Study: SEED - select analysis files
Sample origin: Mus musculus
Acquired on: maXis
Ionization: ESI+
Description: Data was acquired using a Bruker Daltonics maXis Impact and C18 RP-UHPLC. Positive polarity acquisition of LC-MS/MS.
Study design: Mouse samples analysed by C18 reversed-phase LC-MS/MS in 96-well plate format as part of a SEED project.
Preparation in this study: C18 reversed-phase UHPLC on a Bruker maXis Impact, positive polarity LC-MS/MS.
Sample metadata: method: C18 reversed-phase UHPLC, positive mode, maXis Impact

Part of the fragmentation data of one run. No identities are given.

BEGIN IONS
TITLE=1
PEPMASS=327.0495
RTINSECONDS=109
110.9772 5
116.0679 7
128.9868 5
146.9963 4
161.0148 4
164.9976 17
183.0084 34
201.0176 49
219.0282 100
220.0325 5
229.0125 12
237.0383 6
247.0261 6
265.0788 5
END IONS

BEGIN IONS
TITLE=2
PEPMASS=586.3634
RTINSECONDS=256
70.0665 6
86.0976 18
199.1802 36
200.1829 5
227.1750 44
228.1785 5
229.1538 5
242.1491 5
243.1342 4
247.1106 100
248.1142 12
249.1093 5
333.0625 5
360.1931 4
END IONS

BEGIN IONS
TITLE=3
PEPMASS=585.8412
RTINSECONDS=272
86.0977 100
120.0817 21
175.1189 46
199.1801 75
200.1840 14
201.1229 29
215.1385 17
227.1763 33
229.1179 37
229.1544 27
247.1420 14
342.2028 37
358.1620 20
429.2000 14
END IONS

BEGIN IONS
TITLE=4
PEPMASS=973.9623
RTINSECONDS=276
86.0984 66
217.1375 72
245.1309 60
245.1861 97
345.1021 56
376.2262 36
458.1902 57
729.3084 100
729.8091 79
785.8513 59
786.3507 71
851.3725 46
851.8735 42
899.3855 36
END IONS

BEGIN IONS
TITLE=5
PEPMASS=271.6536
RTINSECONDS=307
118.0424 9
137.0243 7
163.0383 7
197.0592 24
198.0671 12
213.0906 19
225.0540 10
226.0617 33
237.0549 22
253.0484 28
254.0560 37
255.0594 9
269.0808 100
270.0836 35
END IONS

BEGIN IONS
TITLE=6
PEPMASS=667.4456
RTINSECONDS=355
335.1892 7
353.1999 100
354.2032 21
371.2106 91
372.2140 20
373.2159 3
END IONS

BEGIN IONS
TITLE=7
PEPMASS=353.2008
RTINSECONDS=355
95.0873 4
213.0789 17
217.0742 4
231.0893 33
247.0847 9
249.1055 3
261.1021 5
317.1780 6
323.1884 5
335.1899 40
336.1979 5
341.1984 3
351.1860 7
353.2001 100
END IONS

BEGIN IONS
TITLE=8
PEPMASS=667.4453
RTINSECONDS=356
335.1895 8
353.2002 98
354.2037 23
371.2104 100
372.2142 20
373.2177 3
END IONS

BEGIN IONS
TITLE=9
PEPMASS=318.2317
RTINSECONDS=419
81.0719 46
83.0845 58
91.0554 100
95.0867 53
97.1031 67
121.1019 56
135.1172 47
161.1317 80
171.0318 41
175.1482 41
189.0520 41
225.1619 72
253.1067 45
269.1170 48
END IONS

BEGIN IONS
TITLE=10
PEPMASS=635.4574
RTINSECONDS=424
261.1004 5
337.2044 47
338.2094 11
355.2157 100
356.2191 21
357.2165 4
373.2265 6
635.4572 4
END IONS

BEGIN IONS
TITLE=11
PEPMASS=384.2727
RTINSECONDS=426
131.0018 21
149.0135 15
167.0193 11
170.1147 17
189.1185 7
198.1258 18
261.0996 9
319.1974 15
321.2115 14
337.2047 100
338.2073 12
339.1489 11
355.2167 63
356.2176 18
END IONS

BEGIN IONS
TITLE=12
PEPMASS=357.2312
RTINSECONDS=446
273.1359 7
321.2097 22
339.2198 100
340.2275 7
341.2203 7
357.2325 40
END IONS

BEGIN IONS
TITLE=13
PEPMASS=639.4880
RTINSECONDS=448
321.2105 6
339.2203 53
340.2241 11
357.2309 100
358.2346 22
359.2362 3
375.2417 49
376.2446 10
639.4880 22
END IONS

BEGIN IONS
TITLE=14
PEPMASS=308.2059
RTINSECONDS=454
81.0733 10
93.0690 15
97.9921 15
105.0710 9
107.0847 15
109.1011 20
119.0833 11
121.1024 16
133.1006 18
135.1162 16
205.1424 10
231.1581 53
240.1644 100
249.1661 10
END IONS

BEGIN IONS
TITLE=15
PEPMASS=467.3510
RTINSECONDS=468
465.2570 5
465.3300 11
465.3624 9
467.3495 100
END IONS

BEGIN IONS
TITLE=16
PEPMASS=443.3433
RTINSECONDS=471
105.0705 55
107.0860 72
109.1032 58
119.0867 58
133.1012 69
135.1156 45
147.1161 69
161.1341 100
163.1500 76
175.1473 55
187.1487 93
189.1647 58
407.3255 45
441.2939 81
END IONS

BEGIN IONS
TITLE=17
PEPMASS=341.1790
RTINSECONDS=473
110.9746 4
148.0035 4
166.0121 4
179.0363 3
183.0328 5
193.0535 4
201.0506 4
202.0482 7
223.0669 4
229.0754 9
241.0735 8
251.0921 5
341.1795 100
END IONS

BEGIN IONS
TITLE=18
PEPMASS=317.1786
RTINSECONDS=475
97.9720 4
110.9761 7
128.9864 5
146.9971 7
165.0080 3
185.0504 3
189.0423 4
199.0611 4
204.0653 3
222.0780 4
245.1046 6
284.1292 6
297.1400 6
317.1792 100
END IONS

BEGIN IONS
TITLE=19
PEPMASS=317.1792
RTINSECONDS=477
97.9643 3
110.9754 8
128.9879 7
146.9957 8
155.0402 4
189.0429 4
208.0599 5
217.0785 3
223.0761 4
227.0967 4
245.1083 11
259.1191 4
279.1306 3
317.1782 100
END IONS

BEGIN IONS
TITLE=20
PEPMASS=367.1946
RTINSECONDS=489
97.9700 4
115.9791 4
123.0111 6
151.0460 3
157.0149 4
227.0596 7
237.0779 4
267.0890 5
289.1107 3
367.1953 100
END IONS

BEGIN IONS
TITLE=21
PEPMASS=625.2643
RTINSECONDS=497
475.9941 3
477.9880 4
540.0054 11
558.0164 4
622.0286 100
623.0323 25
END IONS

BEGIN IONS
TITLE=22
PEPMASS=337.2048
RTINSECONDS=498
140.9865 6
143.0024 9
153.0246 11
157.0157 7
165.0195 10
167.0055 7
169.0170 7
174.9897 14
183.0298 9
185.0119 10
189.0043 23
319.1949 12
335.1697 11
337.2055 100
END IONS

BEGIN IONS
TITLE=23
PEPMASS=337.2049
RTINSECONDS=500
140.9840 10
143.0018 11
167.0353 7
169.0158 14
174.9866 8
183.0309 9
185.0100 10
189.0039 22
190.9936 7
198.9962 6
199.0220 8
225.0418 8
319.1944 27
337.2028 100
END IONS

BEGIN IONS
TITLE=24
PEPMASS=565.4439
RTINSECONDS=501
83.0877 1
109.0995 1
246.2270 1
263.2346 1
293.2094 15
294.2116 2
295.2230 9
296.2269 3
563.2654 1
563.4249 1
565.4442 100
END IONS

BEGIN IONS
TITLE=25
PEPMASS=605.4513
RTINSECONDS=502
325.2113 100
326.2158 18
559.2390 3
591.2589 7
END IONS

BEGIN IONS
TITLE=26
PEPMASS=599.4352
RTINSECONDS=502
319.1947 17
337.2048 100
338.2081 21
339.2101 3
355.2153 13
END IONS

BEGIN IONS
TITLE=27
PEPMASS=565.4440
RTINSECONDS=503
83.0870 1
149.1328 1
151.1470 1
293.2103 13
294.2119 3
295.1638 1
295.2235 12
296.2319 1
562.4913 2
563.2506 1
563.3856 2
563.4257 3
563.4962 1
565.4445 100
END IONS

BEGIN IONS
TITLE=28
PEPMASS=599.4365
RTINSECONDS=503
319.1946 17
320.1977 4
337.2052 100
338.2079 18
339.2113 3
355.2135 13
356.2188 4
END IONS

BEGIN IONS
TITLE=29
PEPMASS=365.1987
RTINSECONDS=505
90.9790 4
319.1923 21
320.1983 4
337.1420 5
337.2055 100
338.2069 15
355.2160 19
356.2123 5
END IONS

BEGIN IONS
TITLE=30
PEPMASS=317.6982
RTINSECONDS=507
128.9862 100
END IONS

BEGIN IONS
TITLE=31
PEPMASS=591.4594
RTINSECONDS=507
293.2081 10
294.2110 3
321.2396 12
322.2415 1
323.2454 1
338.2110 1
588.4319 1
589.4388 1
591.4599 100
END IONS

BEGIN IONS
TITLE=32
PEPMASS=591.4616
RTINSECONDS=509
293.1629 1
293.2092 12
294.2130 3
321.2394 13
322.2454 2
533.2526 2
534.2590 1
589.3990 1
591.4599 100
END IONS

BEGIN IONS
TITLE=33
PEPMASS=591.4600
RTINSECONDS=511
293.2092 13
294.2176 2
321.2386 14
322.2441 3
460.2286 2
461.2347 1
492.2434 1
505.2275 3
533.2569 19
534.2585 7
535.2590 1
564.2425 2
565.2819 2
591.4598 100
END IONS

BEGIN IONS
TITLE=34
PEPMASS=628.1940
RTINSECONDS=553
223.0617 64
224.0632 10
225.0426 27
281.0514 13
285.0091 36
286.0104 13
299.0617 63
300.0642 13
355.0688 100
356.0700 34
357.0701 17
359.0278 35
371.1010 33
372.1013 15
END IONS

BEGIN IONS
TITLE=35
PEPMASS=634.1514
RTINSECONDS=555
223.0607 20
224.0613 24
225.0631 12
226.0672 18
227.0409 18
287.0092 16
299.0688 18
300.0627 14
301.0589 24
356.0675 22
357.0670 39
358.0671 37
359.0681 15
634.1494 100
END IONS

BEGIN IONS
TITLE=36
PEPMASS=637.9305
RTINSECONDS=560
87.0426 24
226.9502 42
617.4090 22
617.9089 49
635.1496 100
636.1558 50
END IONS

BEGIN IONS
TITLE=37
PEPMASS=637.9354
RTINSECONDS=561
87.0456 100
117.0905 30
226.9496 30
635.1458 73
END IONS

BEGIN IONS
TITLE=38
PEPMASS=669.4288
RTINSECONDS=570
87.0449 23
646.4266 4
646.9178 6
669.4304 100
END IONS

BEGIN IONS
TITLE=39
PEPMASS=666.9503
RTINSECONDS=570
87.0453 100
END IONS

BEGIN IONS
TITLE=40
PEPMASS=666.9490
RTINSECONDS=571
87.0465 100
200.1220 26
203.1320 26
646.4337 38
663.4528 22
END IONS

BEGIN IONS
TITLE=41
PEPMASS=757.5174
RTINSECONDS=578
117.0919 6
175.1337 8
186.1249 6
244.1646 6
447.2898 5
505.3536 4
757.5193 100
END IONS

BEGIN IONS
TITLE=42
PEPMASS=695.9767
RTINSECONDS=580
87.0448 100
117.0907 29
145.0853 30
675.4390 37
693.4846 39
END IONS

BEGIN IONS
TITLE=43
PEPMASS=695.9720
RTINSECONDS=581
87.0453 100
203.1302 33
467.3148 22
675.4377 25
675.9544 35
END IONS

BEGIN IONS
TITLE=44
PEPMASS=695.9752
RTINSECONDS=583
87.0447 100
203.1261 37
675.4663 42
675.9533 38
END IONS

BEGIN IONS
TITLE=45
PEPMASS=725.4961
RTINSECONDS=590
87.0444 100
175.1347 42
203.1267 59
417.2438 38
704.4700 38
723.5200 25
725.5019 86
END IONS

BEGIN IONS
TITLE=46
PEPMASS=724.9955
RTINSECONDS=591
87.0451 100
145.0872 14
203.1276 30
247.8361 9
563.3763 13
704.4662 10
704.9648 15
END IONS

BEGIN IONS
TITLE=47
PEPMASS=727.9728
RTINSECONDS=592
87.0444 13
159.9195 4
175.1347 4
203.1292 5
704.4678 4
704.9622 6
724.8059 6
725.1627 8
725.5062 23
725.7303 3
725.8331 20
726.1637 18
727.9733 100
END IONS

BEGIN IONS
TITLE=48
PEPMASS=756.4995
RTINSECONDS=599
87.0462 20
200.1195 3
203.1286 4
229.1426 3
733.4897 5
733.9882 6
756.4929 100
END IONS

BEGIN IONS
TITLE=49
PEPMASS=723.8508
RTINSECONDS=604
87.0440 71
117.0906 74
175.1333 72
233.1717 52
351.2286 48
380.2404 35
438.2967 71
438.7856 62
447.2931 100
467.3160 41
496.3253 40
525.3467 40
621.4161 64
679.4706 58
END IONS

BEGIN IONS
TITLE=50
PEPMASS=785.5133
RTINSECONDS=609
87.0442 23
175.1320 3
200.1230 5
203.1278 8
341.1939 4
417.2490 5
762.5148 3
783.5399 3
785.5153 100
END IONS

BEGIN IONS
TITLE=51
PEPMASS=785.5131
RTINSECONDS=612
87.0445 18
117.0920 3
200.1211 4
203.1298 10
261.1677 5
763.0167 3
782.1824 9
783.1878 12
783.5350 4
785.5146 100
END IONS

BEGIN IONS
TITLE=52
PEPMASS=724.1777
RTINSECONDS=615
99.0829 42
117.0909 56
186.1226 53
380.2503 50
389.2578 58
438.2861 59
447.2884 73
467.8134 55
495.3206 43
496.3301 71
505.3387 48
563.3828 71
621.4185 52
679.4668 100
END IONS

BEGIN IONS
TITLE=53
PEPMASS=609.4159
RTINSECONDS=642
117.0899 5
447.2938 5
505.3301 7
563.3721 8
609.4108 100
END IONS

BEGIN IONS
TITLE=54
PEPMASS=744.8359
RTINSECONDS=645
87.0446 12
117.0925 10
389.2565 6
409.2689 7
438.2889 7
467.3096 8
467.8111 6
496.3299 14
525.3500 8
525.8509 6
554.3710 10
621.4186 7
679.4637 7
744.8422 100
END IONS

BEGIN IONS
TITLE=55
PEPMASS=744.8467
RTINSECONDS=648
175.1293 7
371.2399 9
389.2479 10
409.2658 10
438.2878 16
447.2927 12
467.3062 8
496.3280 9
563.3800 9
583.3932 8
621.4158 10
679.4556 11
737.4992 8
744.8429 100
END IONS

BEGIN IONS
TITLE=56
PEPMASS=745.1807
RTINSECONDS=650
99.0816 5
117.0905 5
157.1039 5
157.1239 5
389.2501 7
438.2855 9
438.7944 6
447.2914 9
467.3083 9
467.8111 5
496.3336 10
496.8309 5
737.4957 8
745.1783 100
END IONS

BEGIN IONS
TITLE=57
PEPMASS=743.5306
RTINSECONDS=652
117.0912 76
175.1336 68
389.2501 70
409.2631 52
438.2845 77
438.7827 61
447.2896 79
467.3080 77
467.8111 52
496.3309 83
505.3346 100
554.3769 63
679.4605 65
737.4958 90
END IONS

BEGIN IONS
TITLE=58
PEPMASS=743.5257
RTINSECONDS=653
117.0905 96
157.1197 65
216.9217 69
380.2447 83
389.2480 72
409.2664 90
438.2896 84
438.7950 59
447.2930 82
467.3083 79
496.3258 76
505.3264 78
525.3519 100
563.3801 59
END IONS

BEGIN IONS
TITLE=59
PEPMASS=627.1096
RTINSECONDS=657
90.9783 23
158.9617 81
216.9223 71
218.9216 23
226.9495 100
313.1994 27
351.2221 25
496.3253 27
505.3411 31
563.3777 28
564.3840 23
621.4128 37
622.4165 20
624.0278 52
END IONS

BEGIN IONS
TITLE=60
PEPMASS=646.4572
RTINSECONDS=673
158.9639 65
216.9210 52
226.9548 51
233.1757 70
351.2208 48
380.2463 56
389.2501 100
409.2649 98
438.2862 44
438.7912 51
447.2924 79
505.3347 86
563.3685 60
621.4225 51
END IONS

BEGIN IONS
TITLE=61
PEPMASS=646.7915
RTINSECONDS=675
117.0931 42
158.9656 53
175.1325 52
218.9191 39
226.9491 58
389.2493 56
409.2672 42
438.2877 100
447.2965 88
467.3104 56
496.3305 37
505.3299 70
563.3733 68
621.4144 53
END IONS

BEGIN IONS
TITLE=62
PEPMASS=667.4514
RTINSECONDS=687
87.0464 8
90.9771 6
117.0916 5
158.9628 21
175.1336 5
226.9512 23
389.2437 4
447.2935 7
448.3033 4
496.3297 4
505.3352 7
563.3714 4
621.4034 4
667.4529 100
END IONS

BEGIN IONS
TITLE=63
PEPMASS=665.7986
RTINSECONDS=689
90.9776 18
117.0905 19
158.9637 57
216.9252 13
226.9517 100
389.2514 25
409.2679 13
438.2865 17
438.7853 14
447.2957 32
496.3389 14
505.3338 25
621.4225 15
663.4290 16
END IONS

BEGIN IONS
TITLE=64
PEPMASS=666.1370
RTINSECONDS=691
87.0451 19
90.9765 21
117.0889 17
158.9648 48
226.9500 100
389.2496 21
447.2951 20
467.3130 14
496.3337 15
505.3460 18
554.3663 12
563.3782 20
621.4182 26
663.4321 17
END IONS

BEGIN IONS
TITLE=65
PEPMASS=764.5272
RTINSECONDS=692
158.9619 10
216.9225 6
226.9498 15
409.2643 11
438.7856 6
447.2921 6
467.3102 9
496.3396 8
525.3531 6
554.3774 8
563.3792 6
621.4121 6
737.4960 7
764.5265 100
END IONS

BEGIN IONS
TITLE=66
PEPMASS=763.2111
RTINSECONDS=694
117.0900 32
158.9659 30
216.9233 32
226.9517 100
233.1730 27
380.2454 55
389.2522 37
409.2591 32
438.2876 57
447.2929 53
467.3053 52
496.3253 33
563.3749 29
737.5076 30
END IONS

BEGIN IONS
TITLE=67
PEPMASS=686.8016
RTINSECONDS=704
87.0454 12
158.9636 7
226.9510 19
371.2417 8
438.2921 7
667.4617 11
667.7932 11
684.4630 5
686.7950 100
END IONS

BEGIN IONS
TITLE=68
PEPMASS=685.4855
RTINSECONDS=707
87.0456 70
117.0940 37
157.1060 35
158.9646 70
203.1288 36
226.9486 100
313.1963 33
380.2462 60
438.7935 42
447.2948 34
505.3379 45
679.4564 38
683.4385 53
683.9453 38
END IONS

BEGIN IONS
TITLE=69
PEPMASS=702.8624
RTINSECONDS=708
90.9785 6
158.9635 26
175.0309 4
226.9515 100
227.9507 5
265.9584 4
294.9404 6
362.9315 14
430.9226 5
699.4588 6
699.9608 9
700.4796 4
701.1549 4
END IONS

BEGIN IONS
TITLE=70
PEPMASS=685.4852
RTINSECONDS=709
87.0441 65
90.9758 54
158.9635 60
226.9550 100
342.2173 77
371.2419 59
380.2521 72
438.2850 73
438.7927 47
447.2889 83
467.3138 58
563.3765 71
670.7685 46
679.4550 89
END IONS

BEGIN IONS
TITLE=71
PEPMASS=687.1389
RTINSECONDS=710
87.0451 7
117.0910 4
186.1227 4
226.9509 6
389.2491 5
409.2690 7
409.7767 7
438.2869 5
447.2952 5
496.3332 6
621.4204 4
679.4605 5
685.4374 5
687.1376 100
END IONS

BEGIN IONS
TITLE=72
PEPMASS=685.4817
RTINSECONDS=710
87.0461 53
117.0908 46
175.1292 56
226.9512 68
371.2469 58
409.2706 76
409.7640 49
438.2831 72
438.7968 59
447.2977 78
467.3087 58
467.8113 60
505.3332 100
679.4625 73
END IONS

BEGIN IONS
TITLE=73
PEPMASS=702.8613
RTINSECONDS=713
90.9777 10
158.9638 34
226.9512 100
294.9403 10
298.9683 5
362.9216 15
430.9127 9
699.4503 5
700.4769 5
END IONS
